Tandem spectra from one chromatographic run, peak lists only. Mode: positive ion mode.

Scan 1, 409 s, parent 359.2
115.9(86) 149.1(79) 179.0(79) 192.1(87) 226.9(82)
259.1(95) 263.9(81) 278.2(79) 288.9(142) 343.2(89)
357.1(86) 357.2(112) 357.2(89) 359.2(999)

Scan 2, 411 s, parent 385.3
100.1(43) 135.0(45) 145.0(45) 247.5(43) 264.6(41)
270.3(77) 296.0(44) 333.9(53) 342.9(42) 345.0(49)
382.9(45) 385.2(126) 385.2(96) 385.3(999)

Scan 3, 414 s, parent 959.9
323.1(74) 470.2(63) 599.2(61) 716.8(62) 773.6(65)
777.2(63) 879.6(88) 898.7(62) 902.8(69) 925.3(66)
957.5(69) 959.5(84) 959.6(65) 960.0(999)

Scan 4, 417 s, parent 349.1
93.4(74) 204.1(65) 208.0(64) 262.9(73) 270.3(99)
282.2(79) 282.9(80) 302.9(74) 324.7(74) 347.2(134)
347.3(89) 349.1(84) 349.2(999) 349.3(90)

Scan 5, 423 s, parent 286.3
94.5(25) 190.3(22) 202.0(26) 213.4(23) 220.9(28)
221.1(24) 230.5(26) 242.6(23) 252.2(24) 254.1(23)
268.3(25) 284.3(50) 284.3(142) 286.3(999)

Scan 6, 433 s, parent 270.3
52.7(87) 98.4(87) 131.1(66) 159.0(69) 167.1(78)
169.5(69) 175.1(69) 212.9(70) 229.0(74) 229.2(85)
243.6(87) 253.9(72) 268.2(68) 270.3(999)

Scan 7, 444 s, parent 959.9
197.1(79) 227.0(64) 263.2(64) 358.3(85) 505.0(69)
535.3(83) 587.7(66) 637.9(75) 743.8(80) 757.2(86)
818.5(72) 846.7(72) 863.2(66) 960.0(999)

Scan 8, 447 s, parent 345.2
120.1(98) 148.1(94) 162.9(111) 168.1(113) 170.1(94)
213.1(107) 240.7(111) 240.9(100) 258.9(100) 277.9(94)
279.2(154) 305.2(96) 343.2(468) 345.2(999)

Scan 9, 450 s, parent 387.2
274.2(62) 276.2(114) 277.2(85) 307.0(75) 310.2(60)
319.2(77) 337.9(64) 343.2(128) 344.2(72) 385.2(126)
385.2(72) 385.3(71) 387.3(999) 387.3(64)

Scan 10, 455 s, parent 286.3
79.7(66) 141.4(94) 146.1(52) 157.0(66) 162.0(64)
164.3(63) 165.1(96) 193.1(55) 231.0(76) 249.9(64)
284.3(75) 284.3(112) 286.2(69) 286.3(999)

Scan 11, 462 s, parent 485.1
113.1(120) 221.0(100) 221.2(102) 224.1(122) 275.1(110)
288.9(150) 342.1(92) 350.9(98) 378.2(100) 428.3(110)
432.9(100) 447.1(96) 482.3(148) 485.1(999)

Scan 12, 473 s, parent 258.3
147.1(87) 169.2(72) 179.0(107) 179.1(76) 197.1(83)
198.9(86) 201.2(71) 207.1(76) 219.1(75) 227.6(76)
234.9(111) 255.2(78) 256.3(389) 258.3(999)

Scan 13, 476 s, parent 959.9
236.1(72) 295.2(74) 330.2(77) 373.2(68) 416.3(71)
439.2(68) 451.8(75) 630.8(77) 849.9(78) 862.7(70)
878.1(84) 878.2(68) 892.8(71) 960.0(999)

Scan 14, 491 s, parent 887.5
531.2(74) 532.3(83) 548.2(90) 549.3(104) 591.3(368)
592.3(151) 608.3(174) 609.3(219) 609.3(74) 610.3(76)
757.2(81) 870.6(82) 887.3(73) 887.6(999)

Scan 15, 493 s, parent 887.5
429.2(90) 516.2(81) 531.2(127) 548.2(77) 549.2(90)
559.2(114) 590.3(73) 591.3(271) 592.3(221) 608.3(259)
609.3(180) 610.3(138) 801.3(80) 887.6(999)

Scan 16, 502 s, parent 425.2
165.0(63) 188.1(82) 220.9(82) 245.4(66) 288.9(261)
301.2(63) 312.2(67) 325.2(75) 328.9(64) 347.2(63)
362.9(67) 377.9(70) 416.2(67) 425.3(999)

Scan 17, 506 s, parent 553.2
161.1(57) 217.1(59) 227.7(55) 264.1(53) 334.7(61)
350.9(54) 381.2(50) 414.9(50) 418.9(56) 511.9(50)
537.4(56) 549.3(51) 553.3(999) 553.4(51)

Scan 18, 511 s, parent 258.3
116.1(75) 135.1(86) 151.1(77) 160.1(98) 201.2(85)
207.0(75) 216.9(80) 219.1(82) 227.0(91) 228.1(77)
238.2(98) 256.3(75) 258.1(82) 258.3(999)

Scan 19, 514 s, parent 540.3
144.1(86) 217.1(91) 301.3(88) 344.2(93) 463.3(91)
480.5(98) 481.0(86) 481.3(88) 498.5(135) 505.3(94)
507.5(132) 516.5(102) 537.4(88) 540.4(999)

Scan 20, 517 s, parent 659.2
135.0(97) 155.1(95) 159.0(177) 227.0(150) 252.9(95)
317.4(101) 321.2(115) 505.8(107) 542.9(95) 562.4(101)
566.3(99) 616.8(99) 659.3(999) 659.5(101)

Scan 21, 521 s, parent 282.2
119.8(57) 134.1(91) 134.6(57) 170.1(58) 178.9(55)
186.6(68) 207.1(57) 211.1(85) 215.9(59) 241.2(65)
244.6(75) 280.2(59) 282.1(87) 282.2(999)

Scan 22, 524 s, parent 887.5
531.2(195) 549.3(90) 559.2(92) 560.2(59) 591.3(447)
592.3(234) 608.3(84) 609.3(175) 610.3(130) 811.8(58)
869.6(90) 870.6(59) 887.5(70) 887.6(999)

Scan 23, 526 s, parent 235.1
63.2(96) 98.5(106) 122.1(87) 135.1(94) 136.1(92)
155.1(92) 181.1(80) 182.6(87) 186.9(80) 195.4(85)
197.6(85) 231.9(89) 235.1(85) 235.1(999)

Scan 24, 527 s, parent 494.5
159.0(38) 226.9(37) 227.0(109) 248.9(35) 288.9(79)
289.9(36) 356.9(35) 362.9(37) 367.1(39) 391.3(41)
404.2(36) 421.5(54) 427.9(35) 494.6(999)

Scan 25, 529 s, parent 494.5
137.1(32) 151.3(31) 169.4(32) 227.0(142) 243.1(32)
265.6(34) 269.1(31) 288.9(144) 356.9(37) 360.4(34)
422.4(32) 453.8(39) 463.3(33) 494.6(999)

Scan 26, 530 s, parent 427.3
145.1(94) 220.9(106) 227.0(770) 282.2(92) 288.9(280)
289.9(101) 294.2(99) 332.9(111) 360.1(97) 361.1(104)
393.1(91) 396.2(96) 427.2(111) 427.3(999)

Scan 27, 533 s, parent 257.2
50.4(233) 61.5(278) 92.7(224) 95.1(224) 105.1(242)
110.1(305) 153.1(251) 177.0(220) 179.1(224) 200.0(237)
215.2(229) 221.1(237) 226.2(264) 257.2(999)

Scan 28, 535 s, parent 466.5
128.9(32) 243.3(32) 250.3(34) 265.0(34) 330.9(32)
351.6(39) 359.3(35) 423.3(32) 426.2(39) 443.1(52)
449.8(32) 451.3(39) 466.1(31) 466.5(999)

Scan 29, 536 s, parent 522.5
193.1(54) 208.0(51) 221.9(53) 295.2(51) 301.2(76)
331.2(57) 409.2(50) 429.8(47) 437.2(51) 445.3(49)
498.5(52) 507.5(47) 520.3(54) 522.6(999)

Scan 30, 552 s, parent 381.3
109.1(94) 109.1(52) 126.8(38) 127.1(34) 134.0(37)
159.0(42) 184.9(35) 227.0(61) 242.9(42) 245.2(38)
314.8(37) 330.9(36) 381.2(88) 381.3(999)

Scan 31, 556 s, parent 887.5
227.0(60) 503.3(36) 515.2(46) 531.2(110) 532.2(79)
549.2(51) 559.2(59) 591.3(229) 592.3(125) 609.3(162)
610.3(38) 869.6(64) 870.6(35) 887.6(999)

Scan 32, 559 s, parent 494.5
52.1(45) 191.1(41) 226.2(37) 227.0(98) 242.3(35)
243.3(68) 256.3(38) 288.9(91) 362.9(42) 385.2(35)
397.3(35) 428.8(37) 494.6(999) 494.7(36)

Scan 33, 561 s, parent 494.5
74.0(16) 143.5(17) 226.9(37) 259.0(15) 261.1(18)
288.9(45) 362.9(20) 381.3(31) 382.3(32) 424.9(23)
439.3(15) 447.5(20) 494.3(18) 494.6(999)

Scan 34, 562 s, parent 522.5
184.9(53) 226.9(46) 228.0(37) 270.3(50) 318.5(42)
320.9(51) 330.4(43) 385.7(37) 385.9(35) 403.2(37)
499.3(50) 507.5(54) 519.3(37) 522.6(999)

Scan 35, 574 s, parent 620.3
177.6(104) 226.9(83) 246.7(83) 302.9(83) 439.8(100)
521.2(122) 562.8(85) 596.4(85) 617.4(97) 617.4(175)
617.9(154) 618.4(169) 618.5(127) 620.4(999)

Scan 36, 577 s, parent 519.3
144.9(628) 149.1(589) 237.1(602) 242.9(589) 244.0(525)
270.3(999) 284.8(602) 371.2(512) 382.8(679) 404.8(704)
420.4(577) 497.8(563) 519.3(819) 519.6(563)

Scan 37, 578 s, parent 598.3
67.1(113) 92.8(90) 203.1(88) 282.3(82) 359.1(96)
466.9(90) 489.3(92) 562.3(82) 568.7(92) 594.4(140)
596.4(125) 598.3(92) 598.4(999) 598.5(107)

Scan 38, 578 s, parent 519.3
132.9(635) 193.4(513) 211.1(554) 226.9(554) 235.1(486)
270.3(999) 375.5(607) 404.8(635) 460.8(513) 475.3(688)
499.8(554) 515.4(580) 517.5(621) 519.6(472)

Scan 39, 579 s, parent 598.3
159.0(84) 193.1(42) 227.0(56) 262.2(46) 362.9(57)
432.9(42) 438.6(49) 565.3(43) 566.9(46) 587.9(43)
596.4(101) 598.1(42) 598.4(999) 598.6(42)

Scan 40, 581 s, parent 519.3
177.1(783) 219.1(783) 264.1(881) 268.3(921) 271.3(980)
327.1(764) 337.2(842) 382.8(764) 386.9(724) 402.8(764)
477.3(764) 483.2(999) 513.1(881) 517.5(960)

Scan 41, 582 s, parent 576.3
166.6(27) 210.1(27) 227.0(40) 288.9(38) 314.2(29)
335.1(25) 424.9(25) 439.2(25) 506.8(26) 515.4(75)
573.4(31) 573.9(68) 574.4(97) 576.4(999)

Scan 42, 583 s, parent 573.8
301.2(890) 310.4(799) 326.8(781) 331.2(745) 380.3(763)
430.0(926) 444.3(745) 490.9(999) 491.4(836) 499.8(818)
525.9(799) 562.9(799) 565.4(781) 573.5(781)

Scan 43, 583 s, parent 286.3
117.1(39) 125.1(46) 166.1(38) 216.9(37) 217.9(34)
220.9(51) 230.6(35) 239.2(40) 245.9(35) 246.7(38)
268.3(57) 284.3(72) 284.3(107) 286.3(999)

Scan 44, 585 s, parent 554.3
111.1(77) 159.0(81) 166.1(74) 210.1(65) 214.2(65)
232.6(78) 270.2(64) 294.9(68) 420.9(71) 440.8(64)
516.0(64) 521.4(81) 551.7(72) 554.4(999)

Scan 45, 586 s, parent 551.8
176.0(767) 210.1(838) 311.3(838) 318.8(785) 372.9(767)
417.7(910) 427.3(731) 441.3(820) 482.8(731) 508.0(945)
528.0(999) 543.9(767) 551.9(767) 551.9(999)

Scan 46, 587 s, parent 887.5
227.0(35) 531.2(95) 532.2(51) 548.2(47) 549.2(89)
559.2(98) 591.3(451) 592.3(129) 608.3(72) 609.3(203)
610.3(58) 869.5(107) 870.5(36) 887.6(999)

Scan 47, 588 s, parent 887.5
227.0(34) 531.2(79) 532.2(45) 549.2(85) 559.2(86)
591.3(291) 592.3(125) 593.3(65) 608.3(31) 609.3(154)
610.3(47) 869.6(81) 870.6(75) 887.6(999)

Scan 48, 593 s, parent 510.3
242.3(80) 254.3(92) 358.3(96) 377.2(92) 431.4(78)
442.9(91) 453.8(114) 489.8(91) 500.0(89) 506.8(80)
507.8(103) 508.5(836) 510.3(999) 510.6(162)

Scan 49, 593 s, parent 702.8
53.0(88) 72.5(93) 159.0(244) 227.0(999) 294.9(90)
362.9(156) 382.9(116) 415.0(111) 430.9(404) 432.9(128)
434.2(97) 495.6(164) 498.9(128) 634.7(90)

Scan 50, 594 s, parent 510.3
79.6(45) 159.0(46) 334.7(47) 442.9(53) 453.8(50)
455.8(43) 455.9(43) 499.9(63) 508.3(50) 508.4(44)
508.5(759) 510.3(999) 510.4(54) 510.6(67)

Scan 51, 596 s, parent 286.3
74.0(37) 80.4(35) 117.1(39) 122.0(38) 125.1(42)
136.9(41) 157.1(36) 159.1(36) 203.2(46) 220.9(86)
241.2(34) 243.3(33) 284.3(48) 286.3(999)

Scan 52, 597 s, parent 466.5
159.0(13) 184.0(12) 227.0(36) 242.3(12) 311.9(13)
329.2(33) 332.8(17) 334.6(12) 397.2(12) 439.1(12)
466.3(33) 466.5(999) 466.6(12) 466.8(18)

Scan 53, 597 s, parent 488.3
199.6(75) 274.6(70) 276.9(68) 298.7(71) 317.5(63)
351.2(66) 353.0(65) 453.8(80) 463.2(61) 477.3(83)
478.5(60) 485.3(65) 487.9(78) 488.3(999)

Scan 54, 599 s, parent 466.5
132.1(10) 184.9(14) 227.0(22) 242.3(10) 284.8(12)
329.2(21) 411.3(17) 423.3(10) 428.2(10) 432.8(10)
450.4(10) 466.3(103) 466.5(999) 466.8(118)

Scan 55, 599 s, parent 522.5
144.1(59) 270.3(128) 271.3(49) 320.9(56) 321.9(47)
357.2(48) 388.8(99) 488.3(57) 489.4(60) 520.6(70)
522.3(57) 522.6(999) 522.7(59) 522.9(58)

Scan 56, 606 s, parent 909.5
227.0(563) 294.9(155) 537.2(153) 555.2(281) 581.2(165)
587.3(168) 588.3(158) 631.2(326) 632.3(151) 634.9(427)
702.9(256) 770.8(206) 909.6(999) 909.6(415)

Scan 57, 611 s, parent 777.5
67.1(83) 216.8(83) 216.9(95) 226.9(169) 238.7(107)
267.2(81) 309.1(99) 352.8(101) 355.3(91) 361.2(83)
452.5(85) 650.9(89) 768.0(85) 777.6(999)

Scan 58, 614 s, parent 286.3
87.3(51) 97.1(48) 159.0(81) 216.9(48) 220.9(86)
227.0(131) 232.9(51) 234.9(55) 246.9(59) 261.1(55)
268.3(93) 284.3(90) 286.1(49) 286.3(999)

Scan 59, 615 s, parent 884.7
227.0(89) 494.6(63) 531.2(240) 532.2(59) 548.2(99)
549.2(244) 550.2(73) 559.2(221) 560.2(106) 591.3(999)
592.3(241) 608.3(183) 609.3(472) 610.3(153)

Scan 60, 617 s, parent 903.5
227.0(485) 362.9(242) 430.9(116) 538.3(110) 565.2(254)
566.9(157) 625.3(235) 631.3(181) 634.9(156) 702.9(134)
703.9(135) 770.9(269) 899.6(104) 903.6(999)

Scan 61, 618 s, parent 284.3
72.9(33) 75.3(42) 143.4(37) 204.7(35) 219.0(32)
219.2(36) 222.9(38) 242.0(38) 242.1(35) 266.3(32)
274.3(37) 282.3(32) 284.2(41) 284.3(999)

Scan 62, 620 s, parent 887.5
531.2(261) 532.2(107) 549.2(286) 550.3(84) 559.2(281)
560.2(121) 591.3(999) 592.3(525) 593.3(107) 608.3(154)
609.3(503) 610.3(300) 869.6(101) 887.6(956)

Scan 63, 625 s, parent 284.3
81.7(54) 98.1(53) 125.4(59) 178.9(62) 202.5(44)
202.9(45) 205.1(49) 216.9(45) 217.9(73) 245.9(50)
266.3(50) 268.3(50) 268.3(55) 284.3(999)

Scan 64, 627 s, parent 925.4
215.2(137) 227.0(271) 295.0(115) 406.7(152) 430.9(150)
472.9(110) 503.3(108) 568.0(108) 786.8(132) 790.0(119)
794.8(126) 922.0(999) 922.5(132) 923.0(397)

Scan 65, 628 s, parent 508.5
226.9(137) 228.2(110) 256.3(137) 262.9(108) 268.3(92)
270.3(94) 284.3(202) 306.9(137) 394.9(99) 412.3(99)
441.8(103) 506.5(119) 508.5(999) 508.6(674)

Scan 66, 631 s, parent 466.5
157.9(9) 159.0(12) 227.0(13) 242.3(22) 344.8(13)
353.3(15) 365.7(10) 376.2(9) 401.8(12) 407.1(9)
431.3(10) 462.2(10) 466.3(24) 466.5(999)

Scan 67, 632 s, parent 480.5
163.0(84) 243.3(71) 316.2(73) 329.2(73) 342.8(82)
380.4(71) 441.3(102) 444.3(84) 447.3(86) 461.3(84)
461.3(84) 477.3(99) 478.2(88) 480.6(999)

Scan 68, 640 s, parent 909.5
227.0(643) 362.9(200) 494.6(241) 511.2(177) 537.2(461)
538.2(321) 555.2(574) 581.2(392) 587.3(330) 613.2(279)
631.3(595) 632.3(395) 905.6(191) 909.6(999)

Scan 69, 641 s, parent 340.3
86.3(99) 131.0(63) 159.0(78) 259.9(75) 263.1(92)
263.2(71) 295.8(110) 321.3(49) 338.3(66) 340.4(999)
340.6(84)

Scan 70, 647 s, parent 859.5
79.1(58) 148.0(70) 159.0(63) 227.0(147) 261.2(73)
289.1(64) 430.9(79) 438.5(85) 441.3(999) 442.3(230)
471.2(59) 493.1(62) 567.9(68) 784.6(72)

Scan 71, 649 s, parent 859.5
159.0(56) 227.0(153) 232.1(49) 279.3(50) 316.2(48)
345.8(56) 390.0(49) 441.3(999) 442.3(254) 443.3(81)
482.3(55) 517.8(56) 728.8(73) 731.8(57)

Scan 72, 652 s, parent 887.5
227.0(50) 466.5(69) 531.2(86) 532.2(59) 549.2(125)
559.2(80) 591.3(353) 592.3(161) 608.3(59) 609.3(205)
610.3(83) 869.5(65) 870.6(55) 887.6(999)

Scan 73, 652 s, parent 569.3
73.1(79) 104.4(63) 159.0(160) 227.0(290) 228.0(86)
255.3(60) 294.9(88) 295.9(59) 362.9(207) 363.9(88)
364.9(62) 430.9(154) 498.9(102) 569.4(999)

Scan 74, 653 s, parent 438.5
138.9(58) 151.2(81) 158.8(62) 185.9(55) 242.3(53)
255.0(55) 255.9(56) 305.9(52) 319.6(53) 371.2(57)
395.3(57) 433.6(53) 436.5(51) 438.5(999)

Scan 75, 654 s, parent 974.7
49.2(159) 227.0(999) 294.9(161) 362.9(302) 430.9(264)
442.3(159) 498.9(229) 555.2(141) 593.2(155) 631.2(195)
634.9(152) 702.9(300) 909.5(197) 932.5(161)

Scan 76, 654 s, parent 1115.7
227.0(242) 362.9(58) 430.9(66) 441.3(79) 453.0(61)
457.3(183) 520.3(48) 566.9(97) 569.4(999) 570.4(481)
571.4(68) 614.2(54) 871.5(62) 1115.8(64)

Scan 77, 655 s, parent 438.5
140.7(39) 155.3(39) 168.0(41) 193.0(41) 201.0(37)
215.2(37) 242.3(38) 315.2(56) 350.3(37) 358.9(36)
372.2(63) 409.9(39) 438.3(54) 438.5(999)

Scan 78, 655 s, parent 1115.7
227.0(106) 301.2(40) 362.9(135) 430.9(55) 457.3(56)
458.3(45) 566.9(96) 569.4(999) 570.4(310) 571.4(77)
1115.8(40)

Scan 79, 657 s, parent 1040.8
159.0(199) 206.1(109) 227.0(532) 301.3(109) 335.0(111)
362.9(254) 430.9(292) 449.9(111) 494.6(999) 495.6(322)
498.9(310) 702.9(139) 994.2(123) 999.5(133)

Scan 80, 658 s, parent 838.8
159.0(84) 227.0(999) 227.9(66) 294.9(410) 362.9(199)
430.9(263) 441.3(59) 498.9(100) 499.9(72) 566.9(468)
567.9(81) 634.9(221) 702.9(367) 770.9(61)

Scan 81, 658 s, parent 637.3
119.8(125) 159.0(614) 161.3(123) 227.0(396) 283.3(168)
362.9(517) 363.9(116) 430.9(289) 457.3(140) 569.4(999)
570.4(556) 571.4(125) 633.4(170) 635.5(131)

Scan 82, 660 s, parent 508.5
203.3(102) 226.9(90) 240.3(88) 256.3(111) 257.3(81)
274.3(79) 296.3(81) 297.6(72) 306.9(104) 441.2(95)
441.3(659) 442.3(204) 506.5(146) 508.6(999)

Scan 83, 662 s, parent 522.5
159.0(18) 226.9(19) 252.9(10) 270.3(11) 320.9(26)
330.8(9) 388.9(24) 441.3(11) 442.3(12) 456.8(12)
490.8(10) 520.6(30) 522.6(999) 522.7(11)

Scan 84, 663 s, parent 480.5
95.1(55) 198.7(62) 256.3(69) 282.9(55) 297.2(72)
315.2(61) 324.0(60) 336.8(68) 379.1(69) 403.2(76)
441.3(541) 442.3(162) 443.3(97) 480.6(999)

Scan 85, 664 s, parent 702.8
159.0(482) 227.0(999) 294.9(282) 301.2(107) 362.9(421)
430.9(863) 431.9(215) 460.5(113) 498.9(379) 566.9(176)
569.4(306) 570.4(150) 634.9(146) 659.3(105)

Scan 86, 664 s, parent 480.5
83.6(48) 159.0(50) 257.3(65) 315.2(50) 328.8(48)
371.2(50) 372.0(62) 405.3(50) 441.3(632) 442.3(109)
461.9(55) 476.4(48) 480.5(999) 480.6(52)

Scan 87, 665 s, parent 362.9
102.6(50) 159.0(999) 160.0(60) 227.0(934) 228.0(75)
229.0(54) 244.0(47) 267.0(49) 360.2(144) 360.3(77)
361.1(48) 361.2(56) 361.2(102) 361.3(53)

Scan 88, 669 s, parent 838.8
51.9(91) 90.2(101) 159.0(228) 227.0(999) 266.0(93)
294.9(101) 362.9(122) 430.9(192) 498.9(212) 566.9(391)
606.6(90) 634.9(189) 702.9(314) 770.8(98)

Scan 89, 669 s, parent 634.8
49.9(123) 159.0(655) 161.0(109) 227.0(999) 296.9(113)
362.9(997) 363.9(199) 364.9(192) 430.9(618) 498.8(118)
498.9(261) 566.9(194) 569.4(513) 570.4(296)

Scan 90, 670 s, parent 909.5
227.0(99) 494.6(85) 495.6(47) 537.2(122) 555.2(68)
581.2(115) 587.3(90) 613.2(60) 631.3(203) 632.3(58)
702.9(53) 770.8(45) 905.6(49) 909.5(999)

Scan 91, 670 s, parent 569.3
127.9(93) 149.1(73) 150.5(71) 159.0(282) 170.8(76)
226.4(71) 227.0(338) 294.9(183) 362.9(312) 430.9(87)
443.0(74) 458.3(82) 567.6(73) 569.4(999)

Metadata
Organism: Cyanobacteria
Instrument: maXis
Preparation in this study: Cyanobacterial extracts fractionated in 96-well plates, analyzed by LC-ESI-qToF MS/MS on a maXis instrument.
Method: LC-ESI-qToF MS/MS, maXis
Study: Cyanobacteria
Accession: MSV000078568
